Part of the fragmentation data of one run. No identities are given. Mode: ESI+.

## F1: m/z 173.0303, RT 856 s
mass/charge	height
80.9929	10.9
99.0036	20.2
104.0088	12.2
122.0193	58.8
132.0036	23.8
150.0143	100.0

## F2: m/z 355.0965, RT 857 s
mass/charge	height
62.9318	3.6
166.1934	4.0
167.8046	4.2
273.0181	13.7
284.0114	23.5
288.0407	4.2
297.1477	4.0
301.0526	4.6
302.0226	8.0
355.0962	100.0

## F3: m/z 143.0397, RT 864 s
mass/charge	height
56.9652	31.5
61.0075	5.6
70.0128	34.4
79.0181	100.0
88.0233	34.6
97.0078	9.7
114.1154	10.1
120.0238	19.9

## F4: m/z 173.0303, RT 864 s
mass/charge	height
80.9928	6.3
97.0079	6.4
99.0034	29.7
104.0086	7.2
122.0195	79.4
132.0037	22.8
150.0144	100.0
173.0305	6.0

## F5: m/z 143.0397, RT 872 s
mass/charge	height
56.9652	30.0
61.0076	6.9
70.0128	33.2
79.0181	100.0
88.0234	32.9
97.0078	7.1
114.1154	8.8
120.0238	18.2

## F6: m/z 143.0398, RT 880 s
mass/charge	height
56.9653	28.2
61.0075	6.0
70.0128	31.7
79.0181	100.0
88.0234	31.4
97.0078	8.6
114.1155	8.5
120.0239	16.8

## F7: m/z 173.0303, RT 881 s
mass/charge	height
80.9927	5.2
97.0079	7.4
99.0035	31.2
104.0087	6.4
122.0195	77.8
126.9986	4.7
132.0038	23.3
150.0145	100.0
173.0308	4.2

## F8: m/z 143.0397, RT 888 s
mass/charge	height
56.9652	39.3
61.0075	7.7
70.0128	35.9
78.9973	4.1
79.0181	100.0
88.0233	28.0
97.0077	5.6
114.1153	12.6
120.0238	21.0

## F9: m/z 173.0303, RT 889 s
mass/charge	height
80.9928	7.3
97.0077	4.9
99.0035	28.2
104.0088	7.6
122.0195	72.0
132.0039	22.9
150.0144	100.0

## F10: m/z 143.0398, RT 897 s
mass/charge	height
56.9653	27.1
61.0075	4.7
70.0128	32.5
79.0181	100.0
88.0234	30.4
97.0079	6.9
114.1154	9.0
120.0239	14.2

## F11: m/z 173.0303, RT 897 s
mass/charge	height
80.9928	5.9
97.0079	6.9
99.0035	28.0
104.0088	7.0
122.0195	73.3
132.0038	21.1
150.0145	100.0
173.0304	5.0

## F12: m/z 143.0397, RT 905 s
mass/charge	height
56.9652	37.7
61.0074	7.2
70.0128	39.8
79.0180	100.0
88.0233	30.4
114.1154	9.0
120.0238	12.3

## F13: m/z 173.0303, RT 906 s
mass/charge	height
80.9928	14.6
99.0034	26.1
104.0092	15.7
122.0195	69.6
132.0038	24.0
150.0145	100.0

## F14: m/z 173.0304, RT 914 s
mass/charge	height
80.9930	13.3
99.0033	22.5
104.0090	15.8
122.0195	65.8
132.0037	35.6
150.0145	100.0

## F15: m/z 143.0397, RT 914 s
mass/charge	height
56.9653	35.5
61.0077	5.4
70.0128	42.8
79.0181	100.0
88.0234	28.5
114.1157	7.4
120.0238	14.0

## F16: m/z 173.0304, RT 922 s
mass/charge	height
80.9929	10.6
99.0034	17.1
104.0089	15.9
122.0196	62.6
132.0040	24.9
150.0146	100.0

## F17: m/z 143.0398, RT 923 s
mass/charge	height
56.9653	28.4
61.0075	5.6
70.0128	37.9
79.0181	100.0
88.0234	23.3
114.1155	8.6
120.0238	8.3

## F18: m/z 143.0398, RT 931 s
mass/charge	height
56.9653	36.2
61.0075	7.7
70.0128	41.6
79.0181	100.0
88.0234	32.8
114.1154	8.0
120.0239	8.2

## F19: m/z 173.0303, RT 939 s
mass/charge	height
80.9929	5.5
97.0078	5.5
99.0035	30.4
104.0088	7.5
122.0195	75.9
126.9985	4.6
132.0038	23.6
150.0145	100.0
173.0303	8.5

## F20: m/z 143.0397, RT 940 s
mass/charge	height
56.9652	29.5
61.0075	5.5
70.0128	37.1
79.0181	100.0
88.0233	21.7
114.1154	4.4
120.0238	5.2

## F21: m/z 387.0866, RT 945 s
mass/charge	height
71.8777	5.2
100.0836	4.7
211.0884	5.2
251.0613	6.7
287.0234	19.5
299.8876	5.5
300.1355	6.0
305.0338	75.5
310.9676	5.0
323.0447	53.6
341.0546	100.0
346.0613	8.7
359.0657	50.6
364.0714	41.4
382.0820	10.0

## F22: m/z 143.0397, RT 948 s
mass/charge	height
56.9652	25.7
61.0075	6.2
70.0128	39.8
79.0181	100.0
88.0234	19.5

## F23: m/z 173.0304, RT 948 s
mass/charge	height
80.9928	5.9
97.0079	8.2
99.0035	31.9
104.0087	7.4
122.0195	73.8
126.9982	4.0
132.0037	23.2
145.0355	4.8
150.0145	100.0
173.0309	5.3

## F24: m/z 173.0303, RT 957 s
mass/charge	height
80.9929	5.3
99.0036	19.4
104.0089	14.1
122.0195	57.0
132.0038	30.4
150.0145	100.0

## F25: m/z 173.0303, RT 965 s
mass/charge	height
80.9928	5.8
97.0078	8.2
99.0035	27.0
100.1122	4.2
104.0087	6.9
122.0195	75.2
132.0037	23.3
150.0145	100.0
173.0304	8.7

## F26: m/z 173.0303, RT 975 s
mass/charge	height
58.0655	5.5
80.9928	11.2
81.8796	4.1
85.8712	4.4
99.0033	18.8
104.0088	18.8
122.0194	71.9
132.0037	26.0
150.0145	100.0

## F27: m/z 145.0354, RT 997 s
mass/charge	height
62.9294	13.0
78.9972	6.2
81.0146	13.6
90.0198	6.0
97.0078	20.0
99.0037	7.2
100.1123	13.4
104.0086	5.0
121.9664	30.4
122.0195	100.0
145.0353	10.5

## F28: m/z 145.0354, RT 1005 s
mass/charge	height
60.9581	5.1
62.9294	26.4
72.0093	4.7
78.9973	5.1
81.0146	8.9
97.0079	17.7
99.0035	7.6
100.1122	15.8
103.9557	4.7
104.0088	4.2
121.9664	57.0
122.0195	100.0
145.0358	8.9

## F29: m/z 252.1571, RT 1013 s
mass/charge	height
192.0732	4.9
206.0899	16.2
234.0844	100.0
252.1570	61.1

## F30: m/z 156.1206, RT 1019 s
mass/charge	height
59.0315	7.4
77.0419	20.6
87.0628	5.9
105.0732	100.0
115.0936	4.5
133.1046	21.9

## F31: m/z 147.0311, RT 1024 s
mass/charge	height
64.9276	13.3
78.9973	4.5
97.0079	8.4
99.0037	4.8
119.0859	4.4
123.9647	21.6
124.0152	100.0
142.0259	15.8
147.0312	17.9

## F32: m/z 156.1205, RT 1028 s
mass/charge	height
59.0314	6.7
62.9899	5.1
75.0263	4.6
77.0419	37.9
87.0625	7.8
93.0369	11.3
105.0733	100.0
115.0941	4.9
128.0891	10.1
133.1047	28.7

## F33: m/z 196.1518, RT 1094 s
mass/charge	height
61.0108	24.8
62.9902	5.4
73.0470	26.3
75.0264	5.3
79.0212	7.5
81.0701	17.8
89.0418	7.0
91.0576	100.0
105.0733	12.4
107.0525	9.4
173.1360	87.0
196.1522	15.6

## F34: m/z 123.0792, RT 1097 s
mass/charge	height
66.8951	7.6
67.0382	8.0
72.9912	8.8
79.0546	10.5
81.0700	20.3
123.0806	100.0

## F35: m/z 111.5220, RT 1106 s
mass/charge	height
62.4249	4.9
67.9903	7.8
70.2843	5.9
75.4782	5.7
79.4981	23.8
88.0044	28.7
88.5032	100.0
89.0021	22.3
92.6479	5.3
96.8310	4.6

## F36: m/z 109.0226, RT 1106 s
mass/charge	height
67.0546	6.8
77.0012	27.5
86.0066	100.0
95.0119	5.5

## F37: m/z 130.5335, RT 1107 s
mass/charge	height
77.9989	32.4
87.0043	100.0
96.0096	5.0
113.9639	35.8

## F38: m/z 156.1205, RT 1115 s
mass/charge	height
59.0317	17.1
62.9900	6.9
72.9375	5.1
75.0265	6.2
77.0419	31.8
80.8823	4.9
87.0628	10.9
105.0734	100.0
115.0945	5.5
133.1046	26.1

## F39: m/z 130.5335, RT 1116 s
mass/charge	height
68.9935	4.5
77.9990	33.2
87.0043	100.0
96.0096	7.4
113.9640	36.5

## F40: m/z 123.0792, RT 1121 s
mass/charge	height
81.0698	5.0
82.0527	100.0
95.0855	4.1
96.0818	4.0
98.9799	4.7
123.0806	26.1

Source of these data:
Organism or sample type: Camellia sinensis
Mass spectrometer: Thermo Q-Exactive Focus
Sample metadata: material: dark tea leaves
Data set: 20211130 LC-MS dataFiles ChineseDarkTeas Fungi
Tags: Chinese dark teas, fungi
